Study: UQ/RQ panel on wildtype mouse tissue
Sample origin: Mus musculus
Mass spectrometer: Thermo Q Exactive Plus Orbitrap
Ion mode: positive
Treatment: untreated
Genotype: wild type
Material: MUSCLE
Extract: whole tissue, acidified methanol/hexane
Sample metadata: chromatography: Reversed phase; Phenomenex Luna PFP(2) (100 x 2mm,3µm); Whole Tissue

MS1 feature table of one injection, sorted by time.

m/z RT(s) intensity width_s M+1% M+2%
900.645 252 2.1e4 4 - -
996.719 253 5.1e4 3 - -
832.640 253 3.0e4 5 - -
736.545 253 5.6e4 6 - -
851.599 253 5.5e4 9 62 -
707.484 253 5.0e4 7 - -
645.457 253 4.4e4 3 - -
666.446 253 4.0e4 9 - -
705.495 253 4.0e4 20 - -
816.654 253 3.5e4 7 - -
687.518 253 3.4e4 2 - -
602.529 253 3.3e4 7 - -
704.513 253 3.1e4 15 - -
715.428 253 2.8e4 9 - -
714.549 253 2.6e4 25 - -
989.701 253 2.5e4 6 - -
852.126 253 2.5e4 9 - -
818.594 253 2.5e4 6 - -
639.417 253 2.4e4 6 - -
754.627 253 2.3e4 21 - -
738.498 253 2.3e4 24 - -
968.679 254 4.8e4 7 80 -
635.399 254 4.7e4 6 - -
681.497 254 4.4e4 14 - -
879.289 254 4.1e4 10 56 79
838.633 254 4.1e4 9 - -
830.622 254 3.6e4 10 - -
648.982 254 3.6e4 12 - -
954.718 254 3.5e4 6 - -
715.569 254 3.2e4 20 - -
751.599 254 3.1e4 4 - -
811.580 254 3.1e4 6 - -
703.540 254 3.1e4 6 - -
745.581 254 3.1e4 11 - -
950.707 254 3.1e4 6 - -
959.728 254 3.0e4 4 - -
662.444 254 3.0e4 14 - -
828.634 254 2.8e4 3 - -
604.446 254 2.8e4 6 - -
847.635 254 2.7e4 6 - -
781.092 254 2.2e4 5 - -
613.346 254 2.1e4 25 - -
822.605 255 5.3e4 10 72 -
790.580 255 3.6e4 6 - -
794.088 255 3.4e4 10 - -
946.164 255 2.1e4 2 - -
736.044 255 4.8e4 12 - -
800.585 255 4.5e4 14 - -
823.618 255 4.2e4 8 - -
946.705 255 3.8e4 6 - -
784.605 255 3.3e4 6 - -
741.572 255 2.9e4 8 - -
712.584 255 2.4e4 5 - -
788.893 255 2.3e4 18 64 -
875.783 255 2.1e4 16 - -
736.537 256 5.1e4 7 - -
874.801 256 4.5e4 12 - -
924.671 256 4.1e4 5 - -
684.561 256 3.6e4 10 - -
726.592 256 3.3e4 8 - -
844.601 256 2.7e4 10 - -
676.509 256 2.6e4 9 - -
794.603 256 3.5e4 4 - -
652.554 256 3.3e4 17 - -
701.536 256 3.3e4 17 - -
728.591 256 3.2e4 9 - -
616.592 256 2.9e4 6 - -
798.545 256 2.2e4 7 - -
824.663 257 5.5e4 3 - -
799.572 257 5.0e4 9 - -
930.712 257 4.5e4 6 - -
743.417 257 4.5e4 39 - -
792.539 257 4.4e4 6 - -
769.613 257 4.4e4 12 - -
616.607 257 4.2e4 6 - -
729.537 257 3.8e4 7 - -
797.641 257 3.7e4 15 - -
971.737 257 3.2e4 17 - -
916.781 257 2.9e4 5 - -
787.461 257 2.3e4 21 - -
727.572 257 2.3e4 10 - -
744.441 257 2.3e4 28 - -
641.453 257 2.1e4 15 - -
603.966 258 5.7e4 13 28 -
849.598 258 3.4e4 10 - -
826.683 258 2.6e4 8 - -
983.570 258 2.4e4 3 - -
663.011 258 2.2e4 11 - -
633.496 259 5.4e4 3 - -
710.476 259 4.4e4 10 - -
795.527 259 3.7e4 7 - -
828.618 259 3.0e4 4 - -
644.370 259 2.8e4 18 - -
873.609 259 2.3e4 6 - -
976.738 259 2.0e4 5 - -
662.526 259 5.5e4 9 - -
622.433 259 4.5e4 20 - -
984.755 259 4.4e4 2 - -
809.540 259 4.0e4 9 - -
614.486 259 3.8e4 24 - -
980.722 259 3.7e4 6 67 52
854.612 259 3.7e4 9 - -
972.744 259 3.4e4 19 - -
660.516 259 2.9e4 15 - -
990.730 259 2.8e4 7 - -
643.458 259 2.7e4 12 - -
974.752 259 2.5e4 7 - -
624.571 259 2.1e4 7 - -
666.455 260 4.7e4 14 - -
830.636 260 4.5e4 5 - -
838.650 260 3.6e4 8 - -
699.532 260 3.2e4 15 - -
688.399 260 2.6e4 30 - -
860.714 260 2.6e4 10 - -
971.755 260 2.6e4 4 - -
738.636 260 2.6e4 13 - -
780.662 260 2.5e4 4 - -
989.708 260 2.3e4 6 - -
942.728 261 4.3e4 16 - -
847.629 261 4.3e4 17 - -
688.386 261 3.0e4 6 - -
699.520 261 2.9e4 18 - -
762.568 261 2.6e4 9 - -
825.672 261 2.5e4 7 - -
737.487 261 5.5e4 31 - -
771.605 261 5.5e4 18 - -
811.583 261 5.3e4 5 - -
833.441 261 5.3e4 7 - -
888.755 261 5.1e4 14 - -
723.471 261 5.0e4 8 - -
618.620 261 4.9e4 28 34 -
827.606 261 4.8e4 14 - -
755.574 261 4.8e4 15 - -
853.583 261 4.7e4 12 - -
766.514 261 4.6e4 24 - -
824.681 261 4.6e4 15 - -
795.539 261 4.6e4 5 - -
637.393 261 4.3e4 43 37 -
727.417 261 4.3e4 13 - -
900.653 261 4.2e4 4 - -
796.656 261 4.1e4 8 - -
798.677 261 3.9e4 7 - -
689.490 261 3.8e4 4 - -
639.414 261 3.8e4 7 - -
802.628 261 3.7e4 17 - -
833.588 261 3.7e4 13 46 -
962.721 261 3.7e4 4 - -
618.410 261 3.7e4 12 - -
979.696 261 3.6e4 7 - -
948.684 261 3.6e4 6 - -
995.693 261 3.5e4 12 - -
633.416 261 3.5e4 10 - -
735.501 261 3.4e4 9 - -
970.725 261 3.2e4 9 - -
734.562 261 3.2e4 7 - -
958.713 261 3.0e4 5 - -
960.715 261 3.0e4 5 - -
767.486 261 2.9e4 7 - -
605.528 261 2.9e4 10 - -
790.561 261 2.9e4 6 - -
706.468 261 2.8e4 7 - -
741.586 261 2.8e4 4 - -
873.759 261 2.8e4 15 - -
687.510 261 2.7e4 10 - -
818.589 261 2.7e4 7 - -
879.748 261 2.4e4 5 - -
782.638 261 2.4e4 4 - -
640.354 261 2.4e4 19 - -
854.708 261 2.3e4 5 - -
993.703 261 2.1e4 6 - -
722.032 261 2.0e4 7 - -
776.567 262 5.3e4 16 - -
916.687 262 4.4e4 7 - -
853.606 262 4.3e4 9 - -
961.713 262 3.5e4 7 - -
877.599 262 3.5e4 10 - -
765.504 262 3.4e4 7 - -
873.627 262 3.4e4 12 - -
808.665 262 3.3e4 7 - -
727.583 262 2.8e4 6 - -
650.430 262 2.7e4 5 - -
832.651 262 2.5e4 9 - -
617.510 262 2.3e4 3 - -
852.714 263 3.2e4 6 - -
711.558 263 2.6e4 2 - -
768.637 263 2.5e4 4 - -
900.800 263 2.3e4 8 - -
689.503 263 3.6e4 4 - -
766.647 263 2.7e4 9 - -
792.673 263 2.3e4 8 - -
865.154 264 4.9e4 6 29 -
717.547 264 3.3e4 6 - -
683.392 264 3.1e4 7 - -
846.628 264 2.8e4 14 - -
630.494 264 2.7e4 7 - -
837.139 264 2.1e4 5 - -
805.577 264 2.1e4 14 - -
742.580 264 5.4e4 16 - -
638.570 264 2.9e4 8 - -
793.544 265 5.3e4 9 - -
888.777 265 5.2e4 5 - -
843.694 265 5.0e4 15 - -
822.648 265 4.8e4 5 - -
880.632 265 3.6e4 5 - -
808.678 265 3.4e4 10 - -
795.522 265 3.3e4 4 - -
782.654 265 3.2e4 5 - -
617.504 265 3.1e4 6 - -
676.518 265 3.0e4 4 - -
636.422 265 2.8e4 10 - -
605.544 265 2.8e4 6 - -
987.728 265 2.4e4 7 - -
698.545 265 2.2e4 5 - -
800.647 266 4.3e4 5 - -
823.664 266 3.0e4 6 - -
825.594 266 2.9e4 5 - -
710.460 266 2.8e4 4 - -
894.175 266 2.6e4 6 - -
965.710 267 3.9e4 8 - -
826.689 267 3.1e4 6 - -
678.591 267 3.0e4 17 - -
726.461 267 2.9e4 7 - -
723.498 267 3.2e4 4 - -
694.458 267 3.1e4 11 - -
683.414 267 3.1e4 7 - -
646.463 267 2.2e4 6 - -
796.682 268 3.3e4 7 - -
880.621 268 3.1e4 10 - -
736.516 268 2.9e4 11 - -
844.618 268 2.5e4 4 - -
880.732 269 2.9e4 5 - -
706.482 269 2.5e4 3 - -
947.709 269 5.5e4 7 - -
627.386 269 4.8e4 22 - -
743.435 269 4.7e4 8 - -
954.732 269 4.5e4 17 - -
900.658 269 4.2e4 6 - -
963.730 269 3.9e4 10 - -
848.631 269 3.8e4 23 - -
847.622 269 3.8e4 6 - -
792.533 269 3.4e4 7 - -
715.431 269 3.0e4 6 - -
854.599 269 2.9e4 15 - -
850.730 269 2.7e4 4 - -
981.700 269 2.7e4 8 - -
703.502 269 2.7e4 9 - -
683.542 269 2.7e4 14 - -
988.740 269 2.3e4 6 - -
982.733 269 2.1e4 4 - -
983.722 269 2.1e4 4 - -
815.653 270 5.6e4 17 - -
872.746 270 4.8e4 4 - -
694.614 270 4.6e4 10 42 -
608.575 270 4.4e4 21 - -
874.779 270 4.3e4 4 - -
975.726 270 3.2e4 9 - -
689.487 270 3.2e4 10 - -
736.639 270 3.2e4 17 - -
875.633 270 3.1e4 12 - -
704.502 270 2.6e4 12 - -
609.343 270 2.1e4 5 - -
750.652 271 4.8e4 7 - -
680.610 271 4.7e4 7 34 -
609.578 271 3.1e4 9 - -
718.426 271 2.8e4 2 - -
622.575 271 2.2e4 9 - -
852.732 271 4.7e4 6 - -
796.668 271 4.4e4 7 - -
879.751 271 4.4e4 9 - -
878.764 271 3.8e4 10 - -
602.519 271 3.7e4 7 - -
746.556 271 3.6e4 6 - -
778.671 271 3.5e4 10 - -
668.615 271 3.3e4 9 - -
848.618 271 3.2e4 6 - -
727.603 271 3.1e4 7 - -
652.559 271 3.0e4 12 - -
702.548 271 2.9e4 4 - -
724.641 271 2.1e4 9 - -
876.788 272 5.6e4 6 - -
875.784 272 5.3e4 3 - -
771.611 272 5.3e4 8 - -
873.761 272 5.1e4 4 - -
834.706 272 5.1e4 6 - -
617.518 272 5.0e4 4 - -
958.719 272 5.0e4 10 - -
957.711 272 5.0e4 29 - -
766.659 272 5.0e4 6 - -
890.636 272 4.9e4 2 - -
971.747 272 4.7e4 13 71 80
844.697 272 4.6e4 14 - -
849.606 272 4.4e4 5 - -
821.581 272 4.4e4 17 - -
853.719 272 4.3e4 12 82 -
602.525 272 4.2e4 7 - -
685.566 272 4.2e4 7 - -
825.673 272 4.1e4 8 - -
758.469 272 4.0e4 4 - -
833.427 272 4.0e4 6 - -
750.513 272 3.8e4 5 - -
853.606 272 3.8e4 7 - -
862.743 272 3.7e4 26 - -
756.616 272 3.5e4 4 - -
653.463 272 3.1e4 4 - -
780.673 272 3.0e4 12 - -
699.582 272 3.0e4 5 - -
740.619 272 3.0e4 9 - -
696.633 272 2.9e4 7 - -
985.744 272 2.6e4 9 84 88
633.439 272 2.6e4 3 - -
676.496 272 2.6e4 6 - -
619.528 272 2.5e4 10 - -
609.571 272 2.5e4 4 - -
666.611 272 2.4e4 12 - -
667.536 272 2.4e4 5 - -
682.624 272 2.1e4 4 - -
606.543 272 2.0e4 18 - -
809.697 272 2.0e4 3 - -
959.743 272 5.3e4 5 - -
706.518 272 5.2e4 2 - -
616.586 272 5.1e4 7 - -
800.641 272 5.1e4 6 - -
808.706 272 4.9e4 6 - -
784.635 272 4.9e4 5 - -
809.545 272 4.8e4 7 - -
777.547 272 4.7e4 3 31 -
811.677 272 4.7e4 10 - -
817.590 272 4.4e4 14 - -
733.543 272 4.2e4 12 73 -
890.782 272 4.2e4 9 - -
834.725 272 4.1e4 7 - -
750.662 272 4.1e4 8 - -
726.587 272 4.1e4 12 - -
846.744 272 4.0e4 4 - -
694.466 272 3.9e4 20 - -
683.430 272 3.9e4 15 - -
712.582 272 3.9e4 6 - -
864.761 272 3.6e4 3 - -
826.668 272 3.5e4 7 - -
741.608 272 3.5e4 6 - -
742.612 272 3.2e4 4 - -
710.642 272 3.0e4 5 - -
694.633 272 3.0e4 6 - -
983.700 272 2.9e4 4 - -
820.719 272 2.8e4 2 - -
633.511 272 2.8e4 10 - -
652.611 272 2.6e4 4 - -
989.724 272 2.5e4 9 - -
984.725 272 2.3e4 7 - -
666.629 272 2.2e4 10 - -
713.557 272 2.2e4 2 - -
902.660 273 4.8e4 2 - -
827.622 273 4.4e4 7 - -
763.525 273 4.4e4 4 - -
708.635 273 3.6e4 8 - -
722.641 273 2.9e4 4 - -
720.530 273 2.9e4 7 - -
603.454 273 2.6e4 4 - -
707.622 273 2.2e4 7 - -
751.641 273 2.2e4 5 - -
860.713 274 3.6e4 4 - -
864.614 274 3.3e4 4 - -
806.696 274 3.0e4 4 - -
711.427 274 2.3e4 5 - -
664.590 274 2.2e4 5 - -
888.742 274 4.9e4 6 - -
954.739 275 5.4e4 9 - -
706.623 275 5.1e4 7 - -
880.595 275 4.4e4 3 - -
667.401 275 3.9e4 15 - -
723.478 275 3.3e4 4 - -
629.603 275 3.2e4 5 - -
956.717 275 3.1e4 4 - -
644.369 275 2.7e4 23 - -
981.687 275 2.3e4 6 - -
960.763 275 5.1e4 6 - -
683.388 275 3.7e4 17 - -
782.611 275 2.4e4 4 - -
726.452 275 2.1e4 3 - -
661.442 276 5.7e4 5 - -
622.444 276 3.8e4 8 - -
798.679 276 3.7e4 6 - -
831.625 276 3.2e4 6 - -
795.539 276 3.2e4 22 - -
796.680 276 2.9e4 5 - -
703.515 276 2.7e4 4 - -
746.534 276 2.5e4 8 - -
659.424 277 5.6e4 4 - -
662.599 277 5.3e4 5 - -
822.722 277 4.0e4 5 - -
838.640 277 3.4e4 6 - -
691.488 277 3.4e4 4 - -
824.690 277 3.3e4 6 - -
877.613 277 2.9e4 8 - -
663.584 277 2.7e4 6 - -
980.769 277 2.2e4 4 - -
747.527 277 5.2e4 4 - -
810.704 277 4.7e4 6 - -
775.438 277 4.3e4 6 - -
832.646 277 3.4e4 9 - -
